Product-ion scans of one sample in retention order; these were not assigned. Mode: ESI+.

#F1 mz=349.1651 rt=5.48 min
{349.1671, 1.000}, {331.1544, 0.798}, {285.1486, 0.615}, {303.1592, 0.479}, {257.1536, 0.373}, {313.1433, 0.371}, {243.1383, 0.355}, {267.1382, 0.322}, {303.1228, 0.296}, {229.1223, 0.286}, {331.1178, 0.285}, {157.1015, 0.255}, {285.1127, 0.251}, {197.1331, 0.240}, {159.1172, 0.235}, {239.1432, 0.234}, {171.1172, 0.225}, {271.1333, 0.220}, {225.1277, 0.216}, {173.0961, 0.214}, {201.1267, 0.207}, {215.1071, 0.206}, {107.0857, 0.202}, {119.0855, 0.201}, {257.1176, 0.195}, {211.1118, 0.194}, {145.1010, 0.191}, {213.1277, 0.186}

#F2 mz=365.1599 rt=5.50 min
{365.1591, 1.000}, {347.1498, 0.917}, {301.1433, 0.881}, {329.1387, 0.571}, {319.1542, 0.566}, {255.1384, 0.456}, {273.1488, 0.430}, {283.1328, 0.387}, {347.1879, 0.346}, {241.1220, 0.328}, {259.1327, 0.323}, {171.1170, 0.289}, {213.1277, 0.273}, {173.0961, 0.265}, {287.1277, 0.261}, {257.1533, 0.253}, {329.1758, 0.250}, {229.1229, 0.248}, {145.1013, 0.243}, {157.1014, 0.237}, {283.1691, 0.234}, {301.1792, 0.233}, {245.1536, 0.225}, {187.1119, 0.222}, {227.1427, 0.218}, {217.1231, 0.214}, {231.1380, 0.211}, {161.0964, 0.205}

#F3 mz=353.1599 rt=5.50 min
{335.1490, 1.000}, {317.1387, 0.927}, {289.1434, 0.884}, {353.1574, 0.853}, {271.1329, 0.691}, {243.1384, 0.649}, {307.1541, 0.640}, {229.1226, 0.498}, {261.1486, 0.397}, {247.1327, 0.369}, {299.1281, 0.359}, {293.1374, 0.338}, {275.1282, 0.329}, {187.1121, 0.329}, {171.1169, 0.323}, {159.1172, 0.319}, {201.1275, 0.318}, {173.0964, 0.304}, {215.1074, 0.297}, {185.1330, 0.284}, {245.1533, 0.281}, {133.1013, 0.274}, {317.1748, 0.271}, {257.1170, 0.268}, {225.1284, 0.266}, {161.0961, 0.260}, {203.1076, 0.255}, {217.1233, 0.254}

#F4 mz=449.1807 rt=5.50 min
{449.1838, 1.000}, {431.1678, 0.377}, {385.1632, 0.309}, {413.1552, 0.283}, {367.1548, 0.235}, {403.1750, 0.182}, {339.1602, 0.178}, {297.1492, 0.169}, {357.1710, 0.166}, {173.0964, 0.160}, {447.3475, 0.158}, {157.1016, 0.157}, {325.1438, 0.153}, {199.1119, 0.149}, {93.0700, 0.148}, {107.0857, 0.144}, {241.1227, 0.143}, {105.0702, 0.139}, {145.1015, 0.139}, {171.1170, 0.137}, {203.1062, 0.134}, {405.2751, 0.131}, {109.0649, 0.130}, {367.1924, 0.125}, {225.1282, 0.123}, {119.0857, 0.116}, {385.2039, 0.115}, {149.0967, 0.114}

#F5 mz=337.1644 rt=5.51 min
{337.1647, 1.000}, {273.1487, 0.777}, {319.1548, 0.753}, {301.1431, 0.532}, {291.1592, 0.400}, {319.1173, 0.384}, {231.1381, 0.373}, {255.1381, 0.363}, {245.1169, 0.329}, {217.1229, 0.328}, {245.1541, 0.319}, {273.1129, 0.310}, {157.1015, 0.309}, {171.1170, 0.304}, {291.1226, 0.292}, {213.1274, 0.290}, {259.1334, 0.282}, {185.1327, 0.278}, {159.1171, 0.275}, {227.1437, 0.250}, {236.1412, 0.241}, {203.1074, 0.237}, {123.0807, 0.220}, {189.0913, 0.217}, {119.0858, 0.212}, {187.1119, 0.209}, {145.1013, 0.208}, {229.1230, 0.206}

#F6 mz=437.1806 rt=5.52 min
{437.1855, 1.000}, {419.1711, 0.852}, {373.1649, 0.704}, {401.1593, 0.610}, {355.1545, 0.464}, {327.1600, 0.401}, {267.1382, 0.294}, {391.1799, 0.291}, {135.0806, 0.270}, {313.1432, 0.270}, {309.1489, 0.263}, {337.1429, 0.259}, {109.0650, 0.256}, {383.1466, 0.253}, {359.1501, 0.249}, {243.1385, 0.239}, {119.0852, 0.237}, {337.1799, 0.237}, {83.0495, 0.228}, {255.1394, 0.227}, {145.1016, 0.224}, {345.1340, 0.220}, {241.1228, 0.214}, {133.1015, 0.214}, {281.1536, 0.213}, {331.1546, 0.207}, {123.0807, 0.207}, {157.1017, 0.207}

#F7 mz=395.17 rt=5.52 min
{377.1604, 1.000}, {395.1692, 0.991}, {331.1545, 0.896}, {359.1491, 0.708}, {313.1432, 0.668}, {285.1485, 0.493}, {349.1660, 0.464}, {243.1380, 0.359}, {341.1395, 0.348}, {257.1538, 0.347}, {303.1590, 0.344}, {317.1385, 0.336}, {295.1324, 0.314}, {271.1333, 0.310}, {267.1380, 0.284}, {225.1278, 0.273}, {289.1432, 0.255}, {253.1226, 0.254}, {119.0856, 0.253}, {171.1173, 0.249}, {197.1326, 0.246}, {109.0648, 0.241}, {215.1066, 0.237}, {159.1168, 0.235}, {157.1015, 0.233}, {269.1535, 0.231}, {189.0919, 0.228}, {229.1232, 0.227}

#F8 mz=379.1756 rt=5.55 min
{379.1756, 1.000}, {361.1660, 0.759}, {315.1590, 0.650}, {343.1550, 0.548}, {297.1482, 0.451}, {333.1703, 0.376}, {315.1225, 0.368}, {269.1539, 0.366}, {361.1272, 0.360}, {333.1333, 0.354}, {287.1278, 0.288}, {255.1381, 0.282}, {287.1641, 0.266}, {273.1486, 0.264}, {241.1222, 0.260}, {301.1433, 0.251}, {157.1015, 0.250}, {145.1013, 0.244}, {243.1379, 0.237}, {213.1279, 0.229}, {325.1438, 0.218}, {319.1571, 0.218}, {171.1171, 0.207}, {343.1180, 0.203}, {227.1429, 0.202}, {187.1119, 0.198}, {229.1228, 0.196}, {183.1169, 0.192}

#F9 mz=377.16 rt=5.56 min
{377.1592, 1.000}, {359.1493, 0.486}, {313.1432, 0.335}, {331.1544, 0.293}, {341.1389, 0.240}, {285.1486, 0.193}, {295.1330, 0.159}, {267.1382, 0.153}, {243.1382, 0.148}, {341.1761, 0.143}, {271.1331, 0.139}, {313.1795, 0.136}, {253.1230, 0.131}, {315.1580, 0.126}, {359.1870, 0.121}, {239.1437, 0.116}, {299.1282, 0.116}, {197.1329, 0.115}, {317.1388, 0.110}, {157.1018, 0.104}, {171.1168, 0.100}, {173.0965, 0.099}, {187.1120, 0.099}, {183.1170, 0.097}, {255.1376, 0.095}, {227.1429, 0.094}, {229.1231, 0.091}, {195.1168, 0.091}

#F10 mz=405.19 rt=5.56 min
{405.1933, 1.000}, {387.1430, 0.574}, {341.1759, 0.441}, {387.1830, 0.420}, {172.1337, 0.381}, {359.1475, 0.369}, {369.1707, 0.322}, {341.1381, 0.317}, {323.1644, 0.263}, {323.1271, 0.258}, {313.1799, 0.229}, {295.1364, 0.227}, {369.1303, 0.226}, {295.1690, 0.216}, {267.1378, 0.213}, {313.1436, 0.208}, {359.1899, 0.204}, {299.1641, 0.201}, {109.0648, 0.191}, {211.1122, 0.187}, {187.1119, 0.183}, {325.2858, 0.177}, {119.0858, 0.174}, {281.1536, 0.173}, {343.1538, 0.171}, {241.1224, 0.170}, {225.1279, 0.170}, {239.1436, 0.168}

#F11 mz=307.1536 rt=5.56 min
{307.1537, 1.000}, {145.1015, 0.502}, {289.1441, 0.500}, {243.1380, 0.465}, {261.1492, 0.402}, {173.0963, 0.261}, {215.1080, 0.254}, {187.1117, 0.245}, {201.1279, 0.240}, {289.1087, 0.227}, {157.1013, 0.225}, {119.0857, 0.224}, {261.1119, 0.224}, {271.1329, 0.222}, {171.1174, 0.216}, {215.1438, 0.213}, {173.1329, 0.211}, {229.1221, 0.196}, {147.1170, 0.183}, {159.1171, 0.179}, {247.1323, 0.179}, {243.1012, 0.177}, {189.1273, 0.171}, {161.0966, 0.166}, {109.0650, 0.164}, {185.1329, 0.156}, {249.1472, 0.149}, {133.1014, 0.149}

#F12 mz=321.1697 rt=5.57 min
{303.1593, 1.000}, {257.1541, 0.672}, {321.1702, 0.663}, {285.1488, 0.401}, {121.1013, 0.386}, {303.1233, 0.354}, {215.1435, 0.347}, {275.1643, 0.343}, {257.1178, 0.302}, {275.1284, 0.275}, {187.1117, 0.248}, {243.1382, 0.230}, {171.1171, 0.222}, {229.1229, 0.216}, {261.1488, 0.216}, {201.1274, 0.214}, {215.1077, 0.212}, {145.1013, 0.208}, {157.1015, 0.199}, {159.1173, 0.187}, {185.1326, 0.183}, {119.0858, 0.176}, {187.1483, 0.171}, {173.1324, 0.167}, {239.1435, 0.160}, {213.1281, 0.159}, {175.1120, 0.159}, {173.0964, 0.158}

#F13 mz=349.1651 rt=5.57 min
{349.1655, 1.000}, {331.1544, 0.694}, {285.1487, 0.607}, {303.1591, 0.516}, {313.1435, 0.449}, {257.1536, 0.382}, {243.1384, 0.295}, {229.1227, 0.277}, {271.1332, 0.269}, {267.1381, 0.246}, {331.1177, 0.243}, {157.1017, 0.240}, {303.1224, 0.240}, {289.1442, 0.230}, {197.1330, 0.230}, {225.1281, 0.228}, {239.1439, 0.222}, {187.1123, 0.213}, {257.1162, 0.207}, {199.1122, 0.200}, {173.0963, 0.195}, {215.1074, 0.193}, {171.1171, 0.184}, {183.1168, 0.184}, {81.0702, 0.183}, {145.1014, 0.177}, {159.1174, 0.174}, {161.0961, 0.171}

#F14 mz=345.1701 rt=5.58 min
{327.1592, 1.000}, {345.1718, 0.719}, {281.1536, 0.255}, {299.1641, 0.142}, {309.1478, 0.101}, {327.0154, 0.078}, {299.1282, 0.072}, {327.1245, 0.070}, {299.0201, 0.065}, {253.1590, 0.064}, {235.1496, 0.059}, {253.1217, 0.054}, {143.0855, 0.053}, {271.1350, 0.051}, {239.1447, 0.051}, {157.1018, 0.049}, {281.1183, 0.048}, {183.1172, 0.047}, {271.1689, 0.047}, {119.0857, 0.046}, {189.0912, 0.046}, {161.0963, 0.044}, {267.1385, 0.043}, {145.1014, 0.043}, {159.1174, 0.042}, {255.1388, 0.042}, {211.1125, 0.041}, {173.0965, 0.041}

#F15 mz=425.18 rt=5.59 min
{343.1547, 1.000}, {407.1735, 0.781}, {361.1657, 0.768}, {389.1585, 0.657}, {315.1590, 0.591}, {297.1477, 0.559}, {325.1434, 0.462}, {229.1226, 0.433}, {379.1805, 0.422}, {301.1428, 0.417}, {425.1768, 0.395}, {227.1078, 0.388}, {145.1010, 0.385}, {121.1012, 0.380}, {255.1379, 0.377}, {257.1538, 0.372}, {371.1467, 0.360}, {173.0971, 0.360}, {215.1078, 0.360}, {361.1262, 0.352}, {347.1473, 0.351}, {187.1132, 0.340}, {109.0650, 0.335}, {283.1331, 0.335}, {189.0911, 0.325}, {343.1907, 0.318}, {107.0857, 0.317}, {95.0857, 0.316}

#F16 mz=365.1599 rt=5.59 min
{365.1595, 1.000}, {347.1497, 0.850}, {301.1432, 0.742}, {329.1382, 0.519}, {319.1549, 0.506}, {255.1384, 0.420}, {283.1330, 0.415}, {273.1488, 0.401}, {347.1873, 0.305}, {329.1758, 0.301}, {259.1334, 0.290}, {241.1226, 0.279}, {213.1276, 0.253}, {199.1119, 0.247}, {231.1379, 0.236}, {257.1540, 0.233}, {301.1797, 0.227}, {171.1172, 0.224}, {287.1282, 0.220}, {157.1018, 0.219}, {227.1429, 0.211}, {109.0650, 0.205}, {159.1167, 0.200}, {245.1165, 0.200}, {227.1075, 0.198}, {283.1687, 0.183}, {173.0963, 0.182}, {145.1015, 0.181}

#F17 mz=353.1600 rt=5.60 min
{335.1490, 1.000}, {289.1434, 0.976}, {317.1385, 0.836}, {353.1581, 0.699}, {243.1382, 0.599}, {271.1329, 0.580}, {307.1542, 0.523}, {261.1487, 0.435}, {229.1225, 0.391}, {159.1170, 0.348}, {187.1120, 0.305}, {247.1324, 0.291}, {145.1012, 0.284}, {245.1541, 0.273}, {201.1278, 0.272}, {317.1748, 0.268}, {119.0858, 0.264}, {215.1431, 0.254}, {227.1426, 0.249}, {107.0858, 0.249}, {157.1017, 0.243}, {191.1065, 0.242}, {203.1067, 0.239}, {189.0919, 0.238}, {275.1279, 0.237}, {171.1170, 0.234}, {177.0910, 0.224}, {299.1277, 0.224}

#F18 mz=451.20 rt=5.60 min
{451.2058, 1.000}, {415.1762, 0.996}, {433.1913, 0.983}, {369.1709, 0.951}, {387.1849, 0.921}, {341.1758, 0.660}, {387.1371, 0.650}, {281.1526, 0.598}, {397.1637, 0.567}, {351.1598, 0.555}, {447.3492, 0.540}, {119.0856, 0.524}, {323.1635, 0.512}, {107.0857, 0.468}, {109.0651, 0.466}, {95.0492, 0.449}, {373.1656, 0.441}, {183.1173, 0.439}, {241.1227, 0.437}, {135.0806, 0.436}, {295.1690, 0.418}, {227.1072, 0.416}, {299.1281, 0.413}, {189.0918, 0.410}, {177.0911, 0.405}, {161.0964, 0.401}, {93.0700, 0.401}, {157.1013, 0.401}

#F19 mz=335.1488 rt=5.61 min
{335.1482, 1.000}, {317.1386, 0.473}, {289.1437, 0.403}, {271.1330, 0.314}, {243.1381, 0.291}, {317.1755, 0.262}, {299.1277, 0.234}, {229.1225, 0.220}, {81.0702, 0.218}, {299.1640, 0.173}, {119.0856, 0.169}, {271.1691, 0.163}, {157.1014, 0.163}, {225.1282, 0.162}, {159.1169, 0.160}, {187.1118, 0.158}, {227.1437, 0.153}, {253.1230, 0.141}, {145.1015, 0.141}, {107.0858, 0.137}, {183.1166, 0.136}, {173.0962, 0.135}, {197.1326, 0.131}, {171.1168, 0.130}, {215.1072, 0.125}, {185.1327, 0.125}, {257.1176, 0.124}, {173.1331, 0.124}

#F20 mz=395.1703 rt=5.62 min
{377.1599, 1.000}, {395.1694, 0.978}, {331.1539, 0.951}, {359.1494, 0.734}, {313.1431, 0.692}, {285.1484, 0.611}, {271.1334, 0.455}, {303.1591, 0.443}, {349.1656, 0.417}, {341.1388, 0.368}, {243.1382, 0.354}, {267.1379, 0.338}, {171.1172, 0.330}, {225.1284, 0.304}, {289.1435, 0.303}, {257.1545, 0.292}, {269.1537, 0.283}, {295.1325, 0.279}, {229.1218, 0.279}, {317.1382, 0.272}, {187.1128, 0.268}, {189.0912, 0.257}, {173.0961, 0.257}, {157.1018, 0.256}, {359.1878, 0.250}, {119.0857, 0.245}, {107.0859, 0.242}, {287.1636, 0.239}

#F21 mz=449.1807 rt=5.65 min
{449.1756, 1.000}, {385.1648, 0.398}, {431.1643, 0.344}, {367.1537, 0.314}, {413.1538, 0.278}, {339.1595, 0.273}, {403.1779, 0.254}, {109.0651, 0.246}, {367.1930, 0.237}, {431.2215, 0.224}, {357.1700, 0.206}, {119.0857, 0.201}, {447.3472, 0.198}, {145.1014, 0.184}, {173.0966, 0.178}, {121.1013, 0.177}, {311.1284, 0.172}, {123.0806, 0.171}, {161.0961, 0.169}, {267.1386, 0.166}, {307.1696, 0.166}, {147.0808, 0.165}, {297.1474, 0.163}, {171.1171, 0.163}, {325.1434, 0.157}, {413.2003, 0.155}, {311.1652, 0.155}, {223.1128, 0.152}

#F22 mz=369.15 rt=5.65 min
{305.1382, 1.000}, {351.1428, 0.973}, {287.1277, 0.845}, {333.1336, 0.794}, {259.1333, 0.684}, {287.1639, 0.577}, {277.1431, 0.526}, {323.1483, 0.501}, {333.1706, 0.494}, {241.1227, 0.448}, {245.1176, 0.438}, {315.1588, 0.408}, {217.1227, 0.407}, {243.1391, 0.376}, {203.1066, 0.368}, {109.0651, 0.365}, {201.1277, 0.348}, {351.1843, 0.344}, {189.0915, 0.344}, {215.1434, 0.343}, {135.0804, 0.335}, {123.0803, 0.333}, {231.1384, 0.331}, {133.1015, 0.331}, {199.1117, 0.330}, {83.0493, 0.327}, {187.1125, 0.327}, {145.1015, 0.317}

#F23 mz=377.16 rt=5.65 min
{377.1590, 1.000}, {359.1494, 0.448}, {313.1432, 0.367}, {331.1544, 0.280}, {285.1488, 0.219}, {341.1389, 0.191}, {267.1383, 0.173}, {295.1328, 0.172}, {271.1327, 0.132}, {341.1762, 0.131}, {359.1877, 0.130}, {269.1535, 0.128}, {313.1801, 0.112}, {225.1277, 0.108}, {253.1232, 0.103}, {197.1325, 0.102}, {317.1391, 0.100}, {119.0857, 0.096}, {239.1436, 0.095}, {257.1547, 0.095}, {169.1015, 0.093}, {299.1281, 0.092}, {173.0964, 0.092}, {241.1231, 0.091}, {243.1397, 0.091}, {183.1169, 0.091}, {171.1170, 0.089}, {161.0968, 0.088}

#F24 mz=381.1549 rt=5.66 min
{317.1385, 1.000}, {381.1530, 0.976}, {363.1441, 0.974}, {345.1338, 0.714}, {271.1331, 0.704}, {299.1639, 0.676}, {299.1278, 0.667}, {345.1712, 0.638}, {363.1822, 0.608}, {289.1437, 0.585}, {317.1753, 0.579}, {335.1494, 0.565}, {229.1224, 0.474}, {243.1390, 0.460}, {171.1173, 0.425}, {257.1168, 0.408}, {257.1538, 0.389}, {157.1016, 0.383}, {327.1595, 0.358}, {187.1123, 0.354}, {133.1014, 0.347}, {273.1488, 0.345}, {281.1537, 0.345}, {215.1078, 0.343}, {173.0965, 0.336}, {201.1273, 0.333}, {271.1690, 0.327}, {225.1281, 0.327}

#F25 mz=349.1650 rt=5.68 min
{349.1651, 1.000}, {331.1546, 0.650}, {285.1486, 0.583}, {303.1589, 0.506}, {257.1534, 0.408}, {313.1432, 0.394}, {267.1382, 0.306}, {243.1381, 0.299}, {225.1281, 0.251}, {157.1017, 0.239}, {331.1173, 0.237}, {197.1328, 0.234}, {239.1428, 0.228}, {187.1123, 0.224}, {171.1171, 0.224}, {303.1224, 0.207}, {331.1915, 0.194}, {229.1228, 0.191}, {257.1182, 0.189}, {313.1801, 0.184}, {211.1481, 0.184}, {285.1128, 0.181}, {159.1168, 0.181}, {173.0961, 0.178}, {271.1325, 0.177}, {183.1171, 0.177}, {199.1125, 0.175}, {215.1074, 0.172}

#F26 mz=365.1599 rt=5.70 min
{365.1595, 1.000}, {347.1498, 0.929}, {301.1437, 0.753}, {319.1541, 0.669}, {329.1385, 0.516}, {255.1384, 0.495}, {283.1332, 0.469}, {273.1489, 0.428}, {347.1869, 0.390}, {259.1329, 0.337}, {329.1755, 0.332}, {213.1280, 0.283}, {241.1233, 0.275}, {227.1435, 0.270}, {157.1014, 0.269}, {287.1281, 0.268}, {159.1179, 0.259}, {185.1329, 0.251}, {107.0857, 0.249}, {301.1794, 0.247}, {231.1383, 0.236}, {173.0963, 0.233}, {257.1532, 0.231}, {217.1224, 0.224}, {283.1689, 0.215}, {133.1015, 0.210}, {305.1378, 0.209}, {171.1172, 0.207}

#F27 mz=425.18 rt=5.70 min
{343.1547, 1.000}, {407.1699, 0.828}, {361.1650, 0.705}, {425.1781, 0.694}, {389.1590, 0.685}, {297.1485, 0.592}, {315.1596, 0.585}, {301.1433, 0.498}, {325.1441, 0.495}, {371.1494, 0.483}, {187.1116, 0.449}, {347.1501, 0.444}, {107.0857, 0.419}, {119.0860, 0.418}, {241.1236, 0.411}, {379.1794, 0.402}, {171.1175, 0.401}, {255.1392, 0.385}, {365.1614, 0.379}, {121.1015, 0.378}, {173.0965, 0.363}, {147.0806, 0.361}, {165.0914, 0.347}, {161.0966, 0.345}, {315.1226, 0.343}, {135.0806, 0.342}, {217.1230, 0.334}, {333.1701, 0.334}

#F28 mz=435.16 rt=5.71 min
{435.1579, 1.000}, {417.1542, 0.236}, {417.2021, 0.221}, {353.1754, 0.217}, {371.1866, 0.206}, {371.1473, 0.203}, {399.1852, 0.189}, {325.1439, 0.130}, {399.1345, 0.128}, {119.0856, 0.120}, {311.1643, 0.115}, {335.1645, 0.114}, {95.0857, 0.114}, {389.1591, 0.113}, {109.0651, 0.112}, {123.0807, 0.109}, {343.1553, 0.107}, {107.0857, 0.106}, {133.1014, 0.105}, {297.1478, 0.103}, {213.1279, 0.100}, {121.1015, 0.098}, {329.1381, 0.098}, {199.1118, 0.098}, {255.1378, 0.097}, {327.1582, 0.094}, {161.0968, 0.093}, {353.1390, 0.093}

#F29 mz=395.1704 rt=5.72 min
{395.1674, 1.000}, {331.1543, 0.859}, {377.1601, 0.816}, {359.1497, 0.738}, {313.1430, 0.661}, {285.1486, 0.532}, {349.1657, 0.472}, {271.1334, 0.393}, {303.1589, 0.387}, {243.1382, 0.361}, {229.1227, 0.330}, {341.1389, 0.324}, {267.1385, 0.299}, {317.1385, 0.299}, {225.1271, 0.285}, {171.1172, 0.283}, {289.1435, 0.282}, {157.1012, 0.265}, {119.0857, 0.265}, {107.0859, 0.262}, {257.1538, 0.255}, {295.1326, 0.254}, {215.1068, 0.249}, {257.1187, 0.246}, {133.1013, 0.242}, {109.0649, 0.229}, {187.1125, 0.228}, {145.1013, 0.224}

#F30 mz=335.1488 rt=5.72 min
{335.1479, 1.000}, {317.1388, 0.561}, {289.1436, 0.453}, {271.1331, 0.431}, {243.1382, 0.348}, {317.1756, 0.292}, {299.1276, 0.224}, {245.1538, 0.222}, {229.1225, 0.216}, {157.1015, 0.210}, {271.1686, 0.176}, {299.1642, 0.165}, {187.1117, 0.160}, {225.1276, 0.159}, {215.1071, 0.154}, {171.1169, 0.151}, {275.1280, 0.147}, {145.1017, 0.145}, {197.1331, 0.139}, {183.1169, 0.139}, {159.1169, 0.138}, {201.1279, 0.137}, {173.0964, 0.136}, {227.1428, 0.136}, {253.1228, 0.134}, {107.0857, 0.130}, {289.1795, 0.125}, {185.1326, 0.120}

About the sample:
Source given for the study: environmental samples
Instrument: Q Exactive
Preparation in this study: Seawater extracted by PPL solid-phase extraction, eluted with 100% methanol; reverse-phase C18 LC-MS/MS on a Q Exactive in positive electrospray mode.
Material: seawater dissolved organic matter
Extract: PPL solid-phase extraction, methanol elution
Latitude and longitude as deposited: 34.85 N, 121.51 W
Method: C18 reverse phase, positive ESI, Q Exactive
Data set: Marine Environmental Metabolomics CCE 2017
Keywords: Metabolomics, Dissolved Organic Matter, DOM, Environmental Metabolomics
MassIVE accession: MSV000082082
